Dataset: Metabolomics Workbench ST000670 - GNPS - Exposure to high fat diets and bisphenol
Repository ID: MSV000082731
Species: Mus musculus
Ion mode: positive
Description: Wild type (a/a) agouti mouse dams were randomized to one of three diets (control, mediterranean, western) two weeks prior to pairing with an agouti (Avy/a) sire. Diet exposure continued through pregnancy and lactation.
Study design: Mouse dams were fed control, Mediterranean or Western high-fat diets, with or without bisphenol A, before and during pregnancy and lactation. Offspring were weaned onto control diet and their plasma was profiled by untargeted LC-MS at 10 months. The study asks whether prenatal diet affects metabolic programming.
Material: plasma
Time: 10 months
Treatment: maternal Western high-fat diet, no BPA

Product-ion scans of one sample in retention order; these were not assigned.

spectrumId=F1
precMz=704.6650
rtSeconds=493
650.6349=64
668.5946=999
704.6640=177

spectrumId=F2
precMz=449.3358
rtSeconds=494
59.0627=331
301.1369=69
413.2648=999
449.3406=163

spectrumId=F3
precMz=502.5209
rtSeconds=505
89.0568=57
107.0696=214
149.0227=719
167.0327=126
191.0715=301
209.0770=130
279.1567=306
289.2738=128
303.2910=183
391.2833=999
478.3474=66
478.3876=854
478.5027=49
485.4983=66

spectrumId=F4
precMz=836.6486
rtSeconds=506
184.0723=60
695.6315=328
834.6764=999

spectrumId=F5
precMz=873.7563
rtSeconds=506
184.0726=110
695.6298=195
786.6021=65
815.6971=462
836.6735=999
873.7527=143

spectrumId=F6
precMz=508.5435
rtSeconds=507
118.1195=29
149.0210=126
251.0414=32
279.1576=75
307.1071=87
363.1706=101
363.1890=76
391.2852=276
419.2409=143
436.3364=184
436.3539=56
475.3096=73
492.3446=44
492.3728=15
492.4078=155
508.5425=999

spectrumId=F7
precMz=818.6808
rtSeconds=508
184.0731=244
185.0770=29
264.2687=111
614.6239=50
632.6348=152
650.6401=17
671.6304=108
760.5884=36
794.6866=339
802.6675=113
812.6193=390
812.7017=80
818.6819=999

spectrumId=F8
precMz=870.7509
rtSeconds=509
184.0728=193
632.6325=53
794.6885=140
812.6136=122
812.6926=44
818.6771=999
870.7399=85

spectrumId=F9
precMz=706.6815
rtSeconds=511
59.0620=154
264.2669=15
630.6161=28
663.4551=26
670.6108=70
680.6655=297
706.6823=999

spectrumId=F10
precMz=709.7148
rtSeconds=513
88.1121=225
252.2678=42
264.2690=456
282.2799=102
368.3192=50
586.5966=45
604.6022=299
612.6079=88
622.6158=149
630.6185=999
632.5694=171
636.6340=90
645.5986=135
648.6282=371
650.5880=57
654.6400=211
667.6019=93
693.5967=80
693.6658=45
709.7152=615

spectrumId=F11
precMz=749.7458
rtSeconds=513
102.1287=147
264.2668=344
574.5947=40
604.5986=392
608.6151=55
612.6097=170
622.6104=146
630.6182=999
632.5727=52
632.6280=135
636.6259=91
645.5971=147
648.6259=322
650.6308=57
654.6314=170
667.6085=70
693.5994=66
693.6641=55
709.5438=56
709.6177=57
709.7139=766
749.7518=350

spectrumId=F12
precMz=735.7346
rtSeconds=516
88.1121=226
184.0723=148
264.2656=53
282.2787=49
339.2893=329
367.3193=292
369.3426=59
616.1796=38
617.1760=132
618.1815=88
630.6172=217
631.5655=917
648.6250=120
649.5806=65
666.6017=476
735.7324=999

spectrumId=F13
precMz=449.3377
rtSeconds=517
59.0614=187
149.0228=999
167.0335=94
279.1600=79
391.2819=157
449.3375=121

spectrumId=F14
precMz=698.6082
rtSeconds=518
295.2260=85
369.3513=874
579.5347=999
631.6211=42
656.1707=67
663.5634=77
671.5573=390
671.6141=645
694.5385=131
694.6709=110
698.5990=648

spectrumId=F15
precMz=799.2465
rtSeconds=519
59.0618=43
184.0726=195
391.2810=59
392.2916=62
616.1760=137
727.5627=88
758.2242=234
758.5659=999
763.6174=849
764.1985=59
799.2494=148

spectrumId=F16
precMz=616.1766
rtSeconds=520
301.1355=33
369.3488=16
369.3594=24
413.2643=386
413.3276=17
419.2404=15
475.3067=22
492.4071=45
498.1501=28
557.1628=132
616.1776=999

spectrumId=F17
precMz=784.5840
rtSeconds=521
184.0723=255
780.5478=39
782.5683=867
784.5828=999

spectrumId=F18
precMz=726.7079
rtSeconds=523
59.0622=174
333.2030=114
369.3517=142
668.6500=49
690.6336=629
701.5461=905
726.7036=999

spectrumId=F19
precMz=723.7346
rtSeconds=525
88.1122=80
369.3509=475
370.3540=607
618.6165=57
658.6096=999
688.5709=51
723.7332=286

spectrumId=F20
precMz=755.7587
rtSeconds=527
88.1123=95
184.0722=99
365.1370=64
369.3496=402
370.3544=79
614.5562=43
650.6489=55
653.5852=52
668.6559=94
723.6037=42
723.7463=42
746.6059=999
755.7557=393

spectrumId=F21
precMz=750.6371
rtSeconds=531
359.2182=75
703.5642=97
727.5627=999
750.6366=223

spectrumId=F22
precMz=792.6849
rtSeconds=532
184.0724=113
647.6328=220
761.5904=49
788.6127=999
792.6823=98

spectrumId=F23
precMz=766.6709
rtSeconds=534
88.1120=105
184.0739=55
579.5306=42
632.6265=146
701.5446=58
720.5920=41
725.5444=642
737.5283=81
737.6175=999
737.7468=559
766.6631=812

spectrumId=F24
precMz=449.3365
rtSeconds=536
59.0617=999
149.0233=253
279.0933=86
279.1565=62
391.2827=369
436.2654=43
436.3431=474
436.3728=49
449.3348=444

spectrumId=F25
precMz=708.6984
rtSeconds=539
59.0620=139
409.3312=41
603.5327=24
632.6311=23
673.6285=563
708.6963=999

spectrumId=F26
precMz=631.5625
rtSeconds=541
268.2977=135
340.3603=67
369.3488=37
529.4626=180
573.5517=28
590.6241=196
608.3891=20
608.5725=48
608.6358=507
631.5630=999

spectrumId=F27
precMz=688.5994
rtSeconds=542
369.3530=108
439.3751=54
631.5635=78
656.5823=45
656.6479=999
688.6007=776

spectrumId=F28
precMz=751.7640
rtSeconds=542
88.1120=49
102.1277=81
369.3520=60
650.6501=43
656.6500=150
688.5217=185
688.5994=450
709.3785=49
710.3841=999
711.3810=395
751.7642=338

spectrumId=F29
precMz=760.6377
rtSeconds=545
184.0727=907
463.3791=80
647.4578=999
709.3810=283
750.5541=92
750.6421=48

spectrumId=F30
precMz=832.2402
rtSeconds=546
184.0731=224
355.0685=53
760.5823=311
773.5067=42
830.5665=137
830.7004=999
832.2378=248

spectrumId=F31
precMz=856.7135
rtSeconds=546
184.0730=340
759.5739=63
830.6946=97
832.2404=47
832.5829=127
832.7038=58
846.6923=999
856.7140=996

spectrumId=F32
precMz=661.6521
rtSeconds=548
346.3371=103
360.3517=94
626.6128=999
661.6457=89

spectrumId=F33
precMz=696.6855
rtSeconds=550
293.2113=57
311.2208=84
369.3510=569
370.3550=56
581.5403=221
678.6752=316
686.5569=46
686.6401=999

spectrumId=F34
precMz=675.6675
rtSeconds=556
360.3515=598
638.5813=45
640.6262=999
641.6903=129
641.9127=52
642.0696=63
642.1099=65
642.2775=287
642.4765=128
642.6671=92
642.8780=59
658.6386=73
675.6637=127

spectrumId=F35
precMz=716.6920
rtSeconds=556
59.0623=401
411.3463=34
437.3603=35
577.5193=43
680.6205=204
703.6955=278
710.6276=98
710.6996=17
716.6891=999

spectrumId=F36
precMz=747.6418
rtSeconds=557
59.0616=59
88.1122=47
680.6157=47
703.6931=114
716.5919=45
716.6904=999
747.6375=327

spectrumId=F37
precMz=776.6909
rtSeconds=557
88.1116=119
184.0716=123
369.3530=106
385.2712=42
640.6247=374
675.6664=112
680.6240=104
681.6373=49
687.6281=50
703.6954=84
716.6887=999
747.6332=937
747.7119=151
747.7437=204

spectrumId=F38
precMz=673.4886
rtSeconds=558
147.1148=46
161.1327=48
303.2319=66
358.3421=78
367.3371=68
369.3521=999
370.3532=72
371.3574=70
638.6160=444
664.6458=828
671.5343=68
671.5743=691

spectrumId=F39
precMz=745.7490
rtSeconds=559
88.0771=47
88.1128=396
317.2091=59
335.2197=44
343.2250=44
369.3515=999
579.5339=64
681.6126=134
681.6349=104
685.5472=46
711.5677=541
720.5944=389

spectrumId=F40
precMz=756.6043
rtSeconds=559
184.0727=46
337.2432=25
355.2527=105
367.3352=15
369.3543=161
373.2627=70
397.2938=15
415.3000=24
416.3110=13
679.6074=13
681.6249=89
685.5430=13
696.5872=203
711.5660=113
711.6182=15
720.6004=88
745.4860=14
745.5760=15
745.6250=117
745.7005=37
745.7410=158
756.6058=999

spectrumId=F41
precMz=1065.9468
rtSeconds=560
149.0230=136
279.1597=60
391.2843=999
599.5027=160
601.5175=160
603.5324=46
619.5222=41
640.6285=541
675.6678=206
756.6111=74
757.6093=97
881.7568=396
899.7720=56
916.7957=308
1048.8674=55
1065.9392=164

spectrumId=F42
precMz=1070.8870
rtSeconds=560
149.0218=67
279.1596=66
360.3516=44
391.2828=618
413.2652=995
599.5001=46
640.6246=680
675.6644=134
680.6196=828
756.6025=48
881.7629=168
916.7988=145
1065.9324=92
1070.8926=999

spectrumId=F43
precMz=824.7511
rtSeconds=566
264.2684=229
502.4979=189
793.6321=288
806.7377=999
824.7487=346

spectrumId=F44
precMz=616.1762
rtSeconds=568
102.1286=7
175.1339=10
307.1143=7
363.1783=17
391.2887=25
401.2056=8
413.2636=49
419.2205=6
419.2352=6
436.3314=6
475.3004=9
478.3436=7
478.3885=148
492.3368=17
492.4041=116
492.4443=27
498.1425=7
498.1725=9
557.1622=118
616.1775=999

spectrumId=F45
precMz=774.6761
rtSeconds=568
88.1130=76
184.0728=228
616.1758=92
758.5702=999
774.6748=334

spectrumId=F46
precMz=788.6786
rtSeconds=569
184.0724=347
491.4111=83
599.5049=47
782.5693=168
786.6012=999
788.6751=337

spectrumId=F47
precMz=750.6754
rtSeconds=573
88.1127=295
439.3768=103
467.4090=52
495.4440=62
551.5049=51
580.5347=57
685.5437=71
711.5676=200
712.5717=244
712.6479=185
721.4727=133
721.5005=56
721.6257=846
750.6744=999

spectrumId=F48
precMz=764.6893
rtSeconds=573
184.0726=213
493.4254=48
750.6776=74
760.5813=999
764.6819=144

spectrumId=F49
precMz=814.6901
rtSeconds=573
184.0730=272
197.0804=58
517.4211=56
599.5009=35
760.5837=78
784.5844=379
797.6526=77
806.5654=791
814.6854=999

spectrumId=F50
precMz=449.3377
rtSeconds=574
59.0618=999
149.0226=67
149.0919=51
165.0883=93
191.0954=58
429.2411=63
429.2563=54
429.2826=54
429.3715=461
449.3393=302

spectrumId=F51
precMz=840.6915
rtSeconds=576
184.0726=153
337.2729=62
519.4380=43
543.4409=254
545.4564=98
547.4696=66
565.4795=50
569.4530=53
571.4708=105
573.4903=160
597.4863=75
599.5029=344
601.5192=76
763.5027=46
773.5404=54
782.5689=131
812.6111=107
817.6107=315
821.6695=83
823.6823=213
838.6304=999
838.6895=615

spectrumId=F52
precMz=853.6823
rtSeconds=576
184.0729=73
543.4400=137
545.4561=41
597.4871=51
599.5032=180
782.5663=96
823.6829=90
838.6295=135
838.6887=95
840.5496=56
840.6307=175
840.7054=999
853.6849=495

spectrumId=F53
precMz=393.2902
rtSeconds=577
149.0229=999
150.0265=70
151.0278=41
167.0337=101
279.1590=54
391.2841=142

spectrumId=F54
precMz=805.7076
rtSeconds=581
491.4096=250
493.4252=286
517.4266=48
519.4381=104
547.4691=49
573.4860=47
575.5038=72
601.5201=253
773.6668=45
790.6909=999
805.6955=115

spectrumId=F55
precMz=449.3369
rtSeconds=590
59.0621=416
165.0900=278
177.1196=45
191.1090=59
191.1164=44
205.1217=97
219.1356=47
275.1967=71
369.3552=251
429.3716=999
449.3366=213

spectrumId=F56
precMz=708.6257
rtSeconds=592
81.0709=48
203.1758=43
273.2531=40
305.2466=40
369.3498=999
370.3543=151
371.3575=112
387.3578=49
673.5903=146
708.6293=888

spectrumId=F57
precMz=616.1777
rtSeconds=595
102.1315=6
307.1101=24
363.1766=19
419.2320=13
475.2921=19
475.3195=8
492.4070=115
498.1489=8
557.1647=127
616.1768=999

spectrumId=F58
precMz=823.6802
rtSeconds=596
519.4396=40
521.4548=111
545.4554=21
547.4710=178
569.4527=8
573.4866=92
575.5016=31
601.5172=33
801.7002=11
818.7197=68
823.6782=999

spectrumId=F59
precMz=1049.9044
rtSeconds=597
184.0726=141
935.7837=63
973.7249=851
1031.9015=35
1049.8983=999

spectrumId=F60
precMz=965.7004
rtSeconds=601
88.1127=101
337.2734=156
599.5040=999
623.5037=532
903.7438=165
920.7714=385
965.6994=864

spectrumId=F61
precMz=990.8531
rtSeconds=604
88.1125=174
624.5062=16
625.5134=23
649.5186=17
929.7523=23
937.7487=24
940.8282=28
946.7798=285
954.7612=34
954.8422=255
990.8453=999

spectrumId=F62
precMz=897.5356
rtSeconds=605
263.2371=67
337.2738=51
597.4872=83
598.4910=147
599.5007=930
600.5044=999
601.5207=115
602.5182=170
862.7364=99
879.7433=81
880.7437=967
894.8970=65

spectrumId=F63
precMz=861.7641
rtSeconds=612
59.0618=49
547.4708=431
549.4858=786
573.4856=731
575.5012=999
601.5170=340
760.5873=43
861.7600=839
